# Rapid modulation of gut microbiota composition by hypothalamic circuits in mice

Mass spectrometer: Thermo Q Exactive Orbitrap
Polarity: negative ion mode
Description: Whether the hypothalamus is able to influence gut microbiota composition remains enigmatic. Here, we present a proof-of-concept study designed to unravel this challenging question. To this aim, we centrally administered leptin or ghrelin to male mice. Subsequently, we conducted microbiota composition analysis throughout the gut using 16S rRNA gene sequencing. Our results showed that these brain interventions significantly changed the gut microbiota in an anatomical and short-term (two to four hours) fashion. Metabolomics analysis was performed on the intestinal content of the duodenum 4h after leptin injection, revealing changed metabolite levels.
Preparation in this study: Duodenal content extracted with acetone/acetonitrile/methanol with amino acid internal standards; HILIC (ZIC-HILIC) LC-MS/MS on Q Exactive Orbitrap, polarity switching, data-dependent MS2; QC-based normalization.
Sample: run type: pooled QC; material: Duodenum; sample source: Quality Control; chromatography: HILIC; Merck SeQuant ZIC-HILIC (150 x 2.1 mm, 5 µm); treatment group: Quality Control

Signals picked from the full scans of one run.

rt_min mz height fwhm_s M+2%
4.55 237.0368 4.6e4 19 -
4.55 90.9852 3.5e4 29 -
4.55 129.9374 2.8e4 36 -
4.55 123.9357 2.6e4 36 -
4.60 533.1655 1.7e5 29 -
4.60 156.0312 1.6e5 16 -
4.60 229.0097 9.8e4 245 -
4.60 134.9902 9.4e4 16 -
4.60 268.0047 6.1e4 42 -
4.60 401.1457 5.8e4 19 -
4.60 226.0361 5.6e4 16 -
4.60 308.0809 4.8e4 23 -
4.60 262.9744 4.7e4 13 -
4.60 499.2730 4.5e4 26 -
4.60 303.2327 3.0e4 108 -
4.60 403.1977 2.6e4 42 -
4.66 263.0382 1.9e5 19 -
4.66 239.0774 1.2e5 33 -
4.66 84.0096 1.1e5 59 -
4.66 276.9885 9.2e4 16 -
4.66 304.0424 4.3e4 13 -
4.66 527.2678 3.9e4 19 -
4.66 385.2094 3.5e4 13 -
4.66 128.0115 3.2e4 49 -
4.66 164.0114 3.0e4 62 -
4.66 94.9726 2.8e4 59 -
4.66 861.5524 2.8e4 16 -
4.66 267.0541 2.8e4 26 -
4.66 247.0396 2.6e4 36 -
4.66 150.0320 2.6e4 39 -
4.71 134.0485 5.5e5 16 -
4.71 131.0361 3.1e5 26 -
4.71 570.3108 2.4e5 23 -
4.71 132.0315 1.3e5 20 -
4.71 113.0257 1.0e5 36 -
4.71 237.0256 8.6e4 56 -
4.71 185.0142 6.5e4 20 -
4.71 278.9859 5.8e4 20 -
4.71 243.9924 5.0e4 20 -
4.71 290.0813 4.9e4 23 -
4.71 240.0646 4.8e4 13 -
4.71 129.9769 3.7e4 29 -
4.71 666.1633 3.4e4 264 -
4.71 503.1557 3.0e4 13 -
4.77 66.0097 3.9e5 111 -
4.77 183.0052 1.4e5 85 -
4.77 195.8115 1.4e5 26 -
4.77 183.0006 1.4e5 75 -
4.77 163.0625 9.5e4 20 -
4.77 265.0824 9.4e4 13 -
4.77 245.0779 8.6e4 13 -
4.77 197.0438 8.3e4 13 -
4.77 69.0094 8.1e4 62 -
4.77 91.0290 5.8e4 43 -
4.77 146.9672 5.5e4 16 -
4.77 101.0254 4.7e4 26 -
4.77 417.1996 4.0e4 13 -
4.77 596.1614 3.9e4 20 -
4.77 165.0204 3.9e4 59 -
4.77 107.9950 3.5e4 69 -
4.82 281.0544 4.3e5 13 -
4.82 231.9318 4.2e5 62 -
4.82 83.0255 3.9e5 65 -
4.82 133.0155 3.8e5 55 -
4.82 223.0497 3.3e5 16 -
4.82 119.0362 2.9e5 59 -
4.82 291.0832 2.5e5 16 -
4.82 308.0733 2.2e5 13 -
4.82 197.8086 1.9e5 26 -
4.82 71.0139 1.4e5 20 -
4.82 347.1350 1.4e5 23 -
4.82 283.0514 1.2e5 13 -
4.82 225.0464 1.2e5 13 -
4.82 199.8055 9.7e4 23 -
4.82 138.0320 8.4e4 95 -
4.82 305.0126 7.8e4 26 -
4.82 236.0602 7.3e4 16 -
4.82 119.9483 6.8e4 29 -
4.82 88.9886 5.5e4 59 -
4.82 738.5089 5.5e4 20 -
4.82 392.1386 5.1e4 20 -
4.82 191.8561 5.0e4 13 -
4.82 330.1305 3.8e4 23 -
4.82 129.0318 3.2e4 118 -
4.82 210.0414 3.2e4 13 -
4.82 162.8951 2.7e4 52 -
4.82 158.0833 2.6e4 49 -
4.82 392.1748 2.5e4 23 -
4.82 112.0166 2.4e4 16 -
4.82 129.0400 2.3e4 20 -
4.88 187.8617 4.3e5 20 -
4.88 211.0288 4.0e5 49 -
4.88 189.8587 2.8e5 20 -
4.88 207.0516 1.4e5 20 -
4.88 189.0414 1.3e5 26 -
4.88 189.0048 1.1e5 23 -
4.88 530.2787 1.0e5 23 -
4.88 225.0077 1.0e5 20 -
4.88 169.0188 1.0e5 16 -
4.88 99.0096 9.8e4 59 -
4.88 116.9299 9.6e4 52 -
4.88 188.0232 8.9e4 23 -
4.88 332.1464 8.6e4 16 -
4.88 80.9656 8.3e4 20 -
4.88 163.9094 8.2e4 20 -
4.88 164.0478 8.1e4 23 -
4.88 140.9874 8.0e4 62 -
4.88 236.0051 7.9e4 49 -
4.88 221.9033 7.3e4 20 -
4.88 507.2228 7.2e4 20 -
4.88 238.0207 7.1e4 26 -
4.88 128.9609 6.9e4 55 -
4.88 248.9220 6.5e4 26 -
4.88 259.0222 6.1e4 36 -
4.88 114.0209 6.1e4 65 -
4.88 350.1281 6.1e4 36 -
4.88 124.9852 5.7e4 16 -
4.88 166.8342 5.5e4 16 -
4.88 155.8753 5.0e4 20 -
4.88 259.8157 5.0e4 23 -
4.88 145.0156 4.9e4 26 -
4.88 140.0002 4.8e4 23 -
4.88 88.0045 4.8e4 91 -
4.88 214.8803 4.6e4 20 -
4.88 274.0232 4.1e4 49 -
4.88 165.9071 4.1e4 16 -
4.88 572.2429 3.8e4 20 -
4.88 577.1599 3.6e4 16 -
4.88 232.0462 3.2e4 26 -
4.88 62.9853 3.0e4 59 -
4.88 120.9025 2.9e4 16 -
4.88 102.9578 2.9e4 39 -
4.88 188.9504 2.8e4 16 -
4.88 268.0306 2.7e4 52 -
4.88 136.9927 2.7e4 26 -
4.88 525.2691 2.5e4 23 -
4.93 404.1925 5.0e5 13 -
4.93 136.8644 2.9e5 26 -
4.93 411.1077 2.5e5 13 -
4.93 175.0258 2.4e5 56 -
4.93 245.1143 1.9e5 16 -
4.93 440.1692 1.7e5 13 -
4.93 255.8220 1.6e5 23 -
4.93 257.8193 1.5e5 23 -
4.93 211.0021 1.2e5 33 -
4.93 438.1265 1.1e5 13 -
4.93 158.8478 1.1e5 20 -
4.93 136.0527 9.7e4 16 -
4.93 467.1885 8.8e4 20 -
4.93 134.0373 8.1e4 16 -
4.93 153.0316 7.2e4 59 -
4.93 327.0752 6.9e4 13 -
4.93 191.0203 6.5e4 26 -
4.93 201.0539 6.3e4 20 -
4.93 137.0004 5.4e4 20 -
4.93 122.9771 5.4e4 59 -
4.93 265.1475 5.4e4 75 -
4.93 212.9995 4.9e4 56 -
4.93 363.1300 4.9e4 16 -
4.93 208.9861 4.8e4 49 -
4.93 582.2725 4.4e4 26 -
4.93 152.9873 4.2e4 56 -
4.93 123.0213 4.1e4 23 -
4.93 160.8981 3.8e4 85 -
4.93 125.0368 3.0e4 16 -
4.93 203.9372 2.8e4 16 -
4.93 128.9303 2.7e4 52 -
4.93 309.1736 2.6e4 16 -
4.99 421.1364 4.9e5 16 -
4.99 291.0984 4.1e5 16 -
4.99 111.0101 2.8e5 20 -
4.99 85.0300 2.1e5 23 -
4.99 375.1318 1.2e5 16 -
4.99 354.0940 9.3e4 13 -
4.99 156.0062 9.2e4 65 -
4.99 255.0883 8.7e4 16 -
4.99 158.0106 6.7e4 42 -
4.99 142.9997 6.1e4 46 -
4.99 187.9424 4.6e4 59 -
4.99 455.0978 3.6e4 13 -
4.99 91.0214 2.9e4 62 -
5.04 111.0213 1.8e5 23 -
5.04 756.3418 1.3e5 16 -
5.04 333.0942 1.2e5 16 -
5.04 61.9863 1.0e5 20 -
5.09 357.0552 3.4e5 16 -
5.09 187.0037 2.3e5 16 -
5.09 371.0054 1.5e5 13 -
5.09 265.0188 1.2e5 16 -
5.09 91.9905 1.0e5 23 -
5.09 664.3023 7.3e4 13 -
5.09 200.0571 6.9e4 13 -
5.09 110.0260 6.1e4 36 -
5.09 328.0784 5.2e4 13 -
5.09 229.0849 3.1e4 36 -
5.09 184.9852 2.7e4 81 -
5.09 133.9964 2.5e4 20 -
5.15 303.0595 5.7e5 13 -
5.15 152.0243 5.4e5 16 -
5.15 197.0322 1.2e5 13 -
5.15 189.0007 7.5e4 16 -
5.15 108.0212 6.8e4 13 -
5.15 239.9974 6.3e4 26 -
5.15 229.0130 5.6e4 124 -
5.15 158.0471 4.9e4 23 -
5.15 362.1028 4.9e4 20 -
5.15 175.0621 3.4e4 42 -
5.15 161.0114 3.4e4 147 -
5.15 188.0106 2.9e4 68 -
5.20 151.0766 3.7e4 13 -
5.20 74.0376 2.8e4 13 -
5.20 90.9864 2.7e4 62 -
5.26 90.9806 1.5e5 29 -
5.26 155.0473 4.9e4 43 -
5.26 204.0702 4.2e4 52 -
5.26 228.9020 4.0e4 104 -
5.26 142.9251 3.3e4 104 -
5.26 555.3200 2.7e4 26 -
5.31 168.9821 2.0e5 19 -
5.31 236.0528 8.0e4 16 -
5.31 706.3126 5.3e4 36 -
5.31 79.9552 2.7e4 49 -
5.37 93.0101 9.1e4 71 -
5.37 350.1280 3.0e4 26 -
5.37 178.0268 2.9e4 85 -
5.42 163.0622 9.5e4 13 -
5.42 444.3337 5.3e4 13 -
5.42 229.0879 4.0e4 173 -
5.47 182.9827 4.2e5 68 -
5.47 145.0153 1.4e5 16 -
5.47 514.2222 6.9e4 29 -
5.47 180.0344 3.1e4 23 -
5.53 514.2526 3.8e5 16 -
5.53 228.9851 2.0e5 42 -
5.53 514.3585 6.6e4 19 -
5.53 271.1276 6.3e4 29 -
5.53 185.0572 4.4e4 23 -
5.53 71.7951 3.6e4 26 -
5.53 156.0323 2.2e4 29 -
5.58 128.5744 3.3e5 29 -
5.58 128.8251 9.1e4 26 -
5.58 496.2713 4.7e4 23 -
5.58 228.9028 3.5e4 45 -
5.58 82.3786 2.0e4 16 -
5.64 357.0796 2.8e5 16 -
5.64 90.9811 1.6e5 23 -
5.64 182.9241 5.3e4 49 -
5.69 152.9874 4.4e5 13 -
5.69 80.9656 3.2e5 13 -
5.69 556.3322 6.2e4 16 -
5.69 245.0779 5.6e4 16 -
5.75 112.9910 6.2e4 23 -
5.80 473.1452 4.1e5 13 -
5.80 408.0907 3.7e5 13 -
5.80 84.9912 1.0e5 19 -
5.80 189.0047 8.0e4 16 -
5.80 583.3130 3.4e4 19 -
5.80 91.0183 3.3e4 42 -
5.80 410.0864 3.0e4 16 -
5.85 286.0025 3.8e5 13 -
5.85 128.0704 1.5e5 19 -
5.85 271.9019 3.4e4 19 -
5.85 144.0678 3.3e4 32 -
5.85 113.0257 2.6e4 16 -
5.91 699.4985 4.0e4 45 -
5.91 303.0834 2.5e4 29 -
5.91 169.8350 2.1e4 29 -
5.96 91.9903 9.1e4 36 -
5.96 166.0155 8.4e4 39 -
5.96 138.8614 6.5e4 59 -
5.96 112.9829 6.1e4 45 -
5.96 182.9741 5.1e4 69 -
5.96 96.9611 4.2e4 26 -
5.96 221.0306 2.6e4 19 -
6.02 136.8643 2.9e5 78 -
6.02 195.8115 2.3e5 16 -
6.02 255.8220 2.1e5 16 -
6.02 199.8056 1.3e5 16 -
6.02 103.0048 1.1e5 16 -
6.02 159.8797 1.0e5 16 -
6.02 185.8666 8.8e4 13 -
6.02 100.0049 8.3e4 16 -
6.02 72.9932 8.0e4 19 -
6.02 259.8157 7.8e4 16 -
6.02 156.0062 7.3e4 29 -
6.02 163.9094 6.1e4 19 -
6.02 153.0316 6.1e4 19 -
6.02 161.0467 5.8e4 26 -
6.02 183.0563 5.4e4 59 -
6.02 139.0161 5.3e4 49 -
6.02 125.0005 4.7e4 59 -
6.02 204.0340 4.1e4 23 -
6.02 159.0321 4.0e4 32 -
6.02 162.8953 4.0e4 13 -
6.02 182.0467 3.9e4 26 -
6.02 126.9063 3.6e4 49 -
6.02 310.9319 3.2e4 23 -
6.02 137.9679 2.5e4 29 -
6.07 231.9319 3.8e5 23 -
6.07 245.9842 3.1e5 16 -
6.07 197.8086 3.0e5 16 -
6.07 169.0516 2.9e5 19 -
6.07 182.9975 2.6e5 29 -
6.07 83.0255 2.3e5 29 -
6.07 273.0199 2.2e5 16 -
6.07 238.0206 2.1e5 16 -
6.07 214.8804 2.1e5 16 -
6.07 211.0020 2.0e5 16 -
6.07 257.8193 1.9e5 16 -
6.07 158.8478 1.7e5 16 -
6.07 84.9912 1.5e5 49 -
6.07 191.8561 1.4e5 16 -
6.07 236.0052 1.4e5 13 -
6.07 305.0124 1.4e5 13 -
6.07 190.9294 1.3e5 16 -
6.07 99.0096 1.3e5 19 -
6.07 119.0362 1.3e5 16 -
6.07 498.2892 1.1e5 39 -
6.07 229.0831 9.8e4 16 -
6.07 166.8342 8.8e4 16 -
6.07 212.9993 8.2e4 16 -
6.07 137.0368 7.3e4 19 -
6.07 164.0477 7.1e4 16 -
6.07 82.9465 6.9e4 23 -
6.07 118.9054 6.3e4 39 -
6.07 232.9319 6.3e4 16 -
6.07 161.8769 5.8e4 13 -
6.07 69.0095 5.7e4 29 -
6.07 248.9219 5.6e4 26 -
6.07 63.9926 4.8e4 16 -
6.07 134.0372 4.5e4 36 -
6.07 433.1145 4.1e4 16 -
6.07 158.0833 3.8e4 85 -
6.07 180.9245 3.8e4 16 -
6.07 142.9829 3.6e4 13 -
6.07 85.0048 3.6e4 29 -
6.07 155.8753 3.4e4 26 -
6.07 158.0105 3.4e4 36 -
6.07 168.0313 2.8e4 23 -
6.07 160.8980 2.7e4 26 -
6.07 142.0520 2.5e4 65 -
6.07 163.0626 2.4e4 29 -
6.07 68.0142 2.3e4 26 -
6.07 127.9405 2.3e4 26 -
6.12 528.2626 2.4e5 16 -
6.12 173.0575 2.1e5 16 -
6.12 149.0465 1.8e5 16 -
6.12 241.0412 1.8e5 10 -
6.12 150.0362 1.1e5 16 -
6.12 142.9997 9.4e4 16 -
6.12 170.9436 7.4e4 13 -
6.12 165.0314 7.2e4 39 -
6.12 177.0414 4.5e4 16 -
6.12 162.0320 3.8e4 36 -
6.12 154.0269 3.1e4 55 -
6.12 128.9609 3.0e4 19 -
6.12 671.4664 2.9e4 45 -
6.12 62.9854 2.2e4 29 -
6.12 133.9965 2.1e4 26 -
6.12 183.0101 2.0e4 49 -
6.12 171.0672 1.9e4 13 -
6.18 718.3606 2.6e5 13 -
6.18 75.0089 1.3e5 49 -
6.18 98.9076 3.4e4 55 -
6.18 173.0472 2.8e4 42 -
6.18 143.0362 2.0e4 36 -
6.23 199.0385 4.4e5 13 -
6.23 417.1193 4.3e5 13 -
6.23 514.3167 4.2e5 23 -
6.23 762.3889 2.7e5 13 -
6.23 226.0574 2.3e5 13 -
6.23 555.2737 2.0e5 10 -
6.23 201.0354 1.5e5 13 -
6.23 310.0890 1.4e5 13 -
6.29 759.2915 1.5e5 16 -
6.29 706.3126 1.5e5 23 -
6.29 514.3471 9.9e4 20 -
6.29 182.9214 4.0e4 36 -
6.29 513.9644 3.8e4 13 -
6.29 452.3021 3.6e4 81 -
6.29 399.2746 1.9e4 30 -
6.34 128.5744 2.4e5 23 -
6.34 515.3273 1.6e5 13 -
6.34 507.2728 1.5e5 13 -
6.34 388.9689 4.0e4 30 -
6.34 159.8878 3.2e4 42 -
6.34 211.0290 3.1e4 26 -
6.34 265.1476 2.6e4 39 -
6.34 79.9561 2.6e4 75 -
6.34 187.0986 2.6e4 23 -
6.39 528.2987 2.0e5 13 -
6.39 90.9956 6.1e4 30 -
6.39 91.0161 5.7e4 88 -
6.39 514.2107 5.5e4 20 -
6.45 483.2726 5.2e5 13 -
6.45 169.0516 1.7e5 10 -
6.45 91.0258 7.8e4 17 -
6.45 166.0157 6.3e4 17 -
6.45 325.1843 3.5e4 33 -
6.45 94.9725 3.4e4 26 -
